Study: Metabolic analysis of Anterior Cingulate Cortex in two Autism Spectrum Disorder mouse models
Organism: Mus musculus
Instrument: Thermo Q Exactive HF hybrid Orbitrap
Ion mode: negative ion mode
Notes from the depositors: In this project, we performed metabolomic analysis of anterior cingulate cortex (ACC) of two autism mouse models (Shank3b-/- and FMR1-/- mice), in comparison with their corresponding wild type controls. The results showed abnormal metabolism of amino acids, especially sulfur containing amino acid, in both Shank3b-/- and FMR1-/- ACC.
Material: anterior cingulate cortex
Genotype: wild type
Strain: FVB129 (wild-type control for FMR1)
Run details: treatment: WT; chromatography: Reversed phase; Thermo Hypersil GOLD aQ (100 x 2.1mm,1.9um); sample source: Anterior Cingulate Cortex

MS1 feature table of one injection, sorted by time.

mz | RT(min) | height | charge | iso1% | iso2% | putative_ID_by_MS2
262.0386 | 15.02 | 1.9e6 | - | - | - |
217.0352 | 15.02 | 1.5e6 | - | - | - |
263.0348 | 15.02 | 1.3e6 | - | - | - |
261.0423 | 15.02 | 1.2e6 | - | - | - |
462.3008 | 15.02 | 8.0e5 | 1 | 28 | - | C23H46NO6P [M-H]-
489.2787 | 15.02 | 7.7e5 | 1 | 38 | - |
355.2650 | 15.02 | 7.6e5 | - | - | - |
381.1746 | 15.04 | 9.9e5 | 1 | 23 | - |
531.2315 | 15.04 | 7.6e5 | 1 | 37 | 17 |
617.4653 | 15.05 | 2.6e6 | 1 | 44 | 13 |
335.2574 | 15.05 | 1.3e6 | 1 | 27 | - |
471.2101 | 15.05 | 1.2e6 | 1 | 34 | - |
281.2486 | 15.07 | 9.3e8 | 1 | 20 | 2 |
363.2524 | 15.07 | 2.7e6 | 1 | 22 | - |
563.5053 | 15.07 | 2.2e6 | 1 | 51 | - |
585.4876 | 15.07 | 1.9e6 | 1 | 38 | - |
343.2667 | 15.07 | 1.8e6 | 1 | 25 | 15 |
386.2772 | 15.07 | 1.5e6 | - | - | - |
829.6626 | 15.07 | 1.1e6 | 1 | 61 | 30 |
457.2115 | 15.07 | 7.5e5 | - | - | - |
603.4498 | 15.07 | 7.0e5 | 1 | 59 | - |
458.2097 | 15.07 | 6.8e5 | - | - | - |
387.2734 | 15.08 | 2.5e6 | 1 | 25 | - |
729.3854 | 15.08 | 1.6e6 | 1 | 49 | - |
569.4793 | 15.08 | 1.3e6 | 1 | 46 | - |
267.2339 | 15.08 | 1.0e6 | 1 | 20 | - |
279.6086 | 15.08 | 8.7e5 | - | - | - |
281.1673 | 15.09 | 4.9e6 | - | - | - |
347.2435 | 15.09 | 1.4e6 | 1 | 22 | 13 |
409.2459 | 15.09 | 8.3e5 | 1 | 28 | - |
331.2650 | 15.11 | 2.7e7 | 1 | 24 | 3 |
365.2374 | 15.11 | 8.9e6 | 1 | 19 | 4 |
269.2493 | 15.12 | 1.7e7 | 1 | 17 | 2 |
599.3218 | 15.12 | 6.1e6 | 1 | 31 | 7 |
640.3486 | 15.12 | 4.2e6 | 1 | 32 | - |
794.5730 | 15.14 | 7.7e5 | 1 | 56 | 16 | PE 40:4, C45H82NO8P [M-H]-
610.3746 | 15.14 | 7.6e5 | 1 | 33 | - |
608.3226 | 15.14 | 6.4e5 | 1 | 36 | - |
594.3430 | 15.14 | 6.2e5 | 1 | 27 | - |
596.3586 | 15.15 | 1.4e6 | 1 | 34 | - | C28H55NO10P-
696.3752 | 15.15 | 7.5e5 | 1 | 29 | 18 |
480.3107 | 15.17 | 8.0e6 | 1 | 26 | 4 |
444.2439 | 15.17 | 7.9e5 | - | - | - |
445.2405 | 15.17 | 7.1e5 | 1 | 40 | - |
524.3006 | 15.19 | 5.0e6 | 1 | 27 | 5 | LPS 18:0, C24H48NO9P [M-H]-
580.3272 | 15.19 | 1.0e6 | 1 | 36 | - |
698.4271 | 15.19 | 7.4e5 | - | - | - |
712.4434 | 15.20 | 6.5e5 | 1 | 37 | - |
409.2639 | 15.22 | 5.5e6 | 1 | 22 | 3 |
748.5304 | 15.22 | 2.6e6 | 1 | 47 | 12 | C43H76NO7P [M-H]-
592.3636 | 15.22 | 6.3e5 | 1 | 29 | - |
307.2650 | 15.23 | 4.8e6 | 1 | 22 | - |
343.1409 | 15.23 | 2.4e6 | 1 | 23 | - |
387.1479 | 15.23 | 7.4e5 | - | - | - |
243.2154 | 15.25 | 2.4e6 | 1 | 13 | - |
634.3381 | 15.26 | 8.1e5 | 1 | 35 | - |
453.2904 | 15.28 | 2.9e6 | 1 | 25 | - | C22H45O7S-
916.4735 | 15.28 | 1.2e6 | 2 | 104 | - |
546.3213 | 15.28 | 8.0e5 | 1 | 32 | - |
788.5471 | 15.28 | 7.9e5 | 1 | 48 | - |
582.3790 | 15.31 | 3.0e6 | 1 | 35 | 7 | LPC 18:0, C26H54NO7P [M+CH3COO]-
497.3166 | 15.31 | 1.4e6 | 1 | 28 | - |
407.3541 | 15.31 | 9.8e5 | 1 | 30 | - |
295.2648 | 15.33 | 3.5e6 | 1 | 20 | - |
747.5218 | 15.33 | 1.1e6 | - | - | - | PG 34:1, C40H77O10P [M-H]-
917.4789 | 15.33 | 1.0e6 | 2 | 79 | - |
744.5573 | 15.33 | 1.0e6 | 1 | 49 | 13 | C41H80NO8P [M-H]-
541.3428 | 15.34 | 6.8e5 | 1 | 29 | - |
464.3156 | 15.38 | 9.1e5 | 1 | 22 | - | C23H47NO6P-
443.2483 | 15.39 | 1.1e6 | - | - | - |
283.2644 | 15.46 | 3.1e8 | 1 | 20 | 2 |
389.2892 | 15.46 | 1.6e6 | 1 | 20 | - |
345.2824 | 15.46 | 1.1e6 | 1 | 21 | 12 |
365.2679 | 15.46 | 1.1e6 | 1 | 20 | - |
388.2931 | 15.46 | 7.8e5 | - | - | - |
337.2734 | 15.46 | 6.4e5 | 1 | 20 | - |
619.4806 | 15.46 | 6.3e5 | 1 | 56 | - |
417.3232 | 15.47 | 2.6e6 | 1 | 26 | - |
831.6780 | 15.47 | 1.6e6 | 1 | 68 | 28 |
790.5414 | 15.49 | 1.2e7 | 1 | 50 | 14 | C45H78NO8P [M-H]-
453.2541 | 15.49 | 2.5e6 | 1 | 33 | - |
308.2966 | 15.49 | 1.6e6 | 1 | 20 | - |
283.3549 | 15.49 | 1.5e6 | 1 | 20 | - |
624.5589 | 15.49 | 1.3e6 | 1 | 43 | - |
564.5373 | 15.49 | 7.9e5 | 1 | 40 | - |
834.5319 | 15.57 | 8.5e6 | 1 | 51 | 14 | PS 40:6, C46H78NO10P [M-H]-
885.5525 | 15.57 | 4.6e6 | 1 | 55 | 17 | PI 38:4, C47H83O13P [M-H]-
842.5942 | 15.57 | 1.2e6 | 1 | 55 | - |
309.2806 | 15.58 | 1.1e7 | 1 | 22 | 2 |
716.5260 | 15.60 | 2.0e6 | 1 | 42 | 12 | PE 34:1, C39H76NO8P [M-H]-
766.5411 | 15.83 | 1.0e7 | 1 | 48 | 13 |
789.6152 | 15.86 | 3.0e6 | 1 | 49 | 14 | C43H86N2O8P-
786.5318 | 15.94 | 1.2e6 | 1 | 50 | - | PS 36:2, C42H78NO10P [M-H]-
792.5778 | 15.95 | 1.5e7 | 1 | 45 | 13 |
808.5735 | 15.95 | 1.8e6 | 1 | 45 | 12 |
742.5416 | 15.97 | 2.1e6 | 1 | 47 | - |
892.6100 | 16.02 | 4.0e6 | 1 | 54 | 18 | C48H84NO8P [M+CH3COO]-
685.4042 | 16.02 | 3.7e6 | 1 | 50 | 23 |
625.3829 | 16.02 | 2.8e6 | 1 | 49 | - |
311.2963 | 16.05 | 2.3e6 | 1 | 22 | - |
336.3280 | 16.05 | 1.1e6 | 1 | 21 | - |
917.4817 | 16.07 | 1.6e6 | 2 | 94 | - |
639.3986 | 16.15 | 2.4e6 | 1 | 47 | - |
413.1862 | 16.15 | 1.6e6 | 1 | 26 | 11 |
427.2018 | 16.15 | 1.4e6 | 1 | 27 | - |
757.3348 | 16.15 | 6.5e5 | 1 | 65 | 30 |
673.4830 | 16.16 | 2.0e6 | 1 | 40 | 12 | PA 34:1, C37H71O8P [M-H]-
804.5784 | 16.16 | 1.6e6 | 1 | 48 | 14 |
593.4110 | 16.16 | 7.8e5 | 1 | 42 | 16 |
818.5923 | 16.18 | 4.9e7 | 1 | 50 | 14 |
337.3120 | 16.18 | 2.7e6 | 1 | 24 | 3 |
744.5571 | 16.18 | 7.5e5 | 1 | 51 | 17 |
794.5488 | 16.18 | 6.3e5 | - | - | - |
607.4265 | 16.19 | 1.0e7 | 1 | 44 | 17 |
762.5100 | 16.19 | 6.2e6 | 1 | 51 | 13 |
834.5889 | 16.19 | 5.8e6 | 1 | 48 | 15 |
547.4051 | 16.19 | 3.1e6 | 1 | 43 | - |
699.4989 | 16.19 | 8.0e5 | 1 | 50 | - |
335.2086 | 16.21 | 9.6e6 | 1 | 19 | - |
858.5232 | 16.21 | 8.0e5 | 1 | 30 | - |
699.3660 | 16.21 | 7.0e5 | 1 | 56 | 29 |
851.5951 | 16.22 | 8.5e5 | 1 | 76 | 38 |
487.1689 | 16.22 | 6.4e5 | 1 | 34 | - |
549.4015 | 16.24 | 6.4e5 | - | - | - |
699.4197 | 16.24 | 6.4e5 | - | - | - |
857.5211 | 16.26 | 1.6e6 | - | - | - |
605.4285 | 16.26 | 6.8e5 | 1 | 55 | - |
774.5466 | 16.27 | 6.4e6 | 1 | 51 | 14 |
750.5468 | 16.29 | 1.2e6 | 1 | 46 | 13 |
778.5786 | 16.29 | 8.3e5 | 1 | 51 | 16 |
846.6253 | 16.30 | 4.5e6 | 1 | 54 | 15 | PC 36:1, C44H86NO8P [M+CH3COO]-
862.6197 | 16.30 | 6.8e5 | 1 | 54 | 17 |
884.6040 | 16.32 | 7.6e5 | 1 | 55 | 20 |
868.6102 | 16.34 | 5.3e6 | 1 | 53 | 16 | PC 38:4, C46H84NO8P [M+CH3COO]-
788.5244 | 16.40 | 2.1e6 | 1 | 46 | 13 | PE 40:7, C45H76NO8P [M-H]-
738.5104 | 16.40 | 2.1e6 | 1 | 46 | 12 | PE 36:4, C41H74NO8P [M-H]-
769.5047 | 16.40 | 8.3e5 | 1 | 53 | 14 | PG 36:4, C42H75O10P [M-H]-
622.5432 | 16.41 | 2.5e6 | 1 | 43 | 11 | C38H72NO5-
562.5217 | 16.41 | 2.0e6 | 1 | 39 | 10 |
700.5312 | 16.43 | 1.9e6 | 1 | 39 | - | C39H76NO7P [M-H]-
883.5370 | 16.43 | 1.7e6 | 1 | 50 | 14 | PI 38:5, C47H81O13P [M-H]-
728.5623 | 16.46 | 8.3e5 | 1 | 48 | 12 |
844.6098 | 16.51 | 4.5e6 | 1 | 52 | - | PC 36:2, C44H84NO8P [M+CH3COO]-
860.6048 | 16.51 | 7.2e5 | 1 | 46 | - |
864.5782 | 16.54 | 9.8e6 | 1 | 52 | 17 | PC 38:6, C46H80NO8P [M+CH3COO]-
880.5736 | 16.54 | 1.3e6 | 1 | 48 | 17 |
776.5624 | 16.56 | 1.0e6 | 1 | 50 | - |
750.5467 | 16.59 | 2.7e6 | 1 | 46 | 13 | C43H78NO7P [M-H]-
822.5313 | 16.59 | 8.5e5 | 1 | 51 | 18 |
764.5243 | 16.63 | 1.7e6 | 1 | 46 | 15 |
787.5996 | 16.69 | 6.3e5 | 1 | 44 | 17 | C43H84N2O8P-
746.5156 | 16.71 | 3.4e6 | 1 | 52 | 14 |
790.5633 | 16.72 | 2.7e6 | 1 | 48 | - |
726.5468 | 16.72 | 9.6e5 | 1 | 46 | - | C41H77NO7P-
890.5945 | 16.76 | 1.3e6 | 1 | 58 | 18 | PC 40:7, C48H82NO8P [M+CH3COO]-
840.5786 | 16.77 | 4.4e6 | 1 | 52 | 15 |
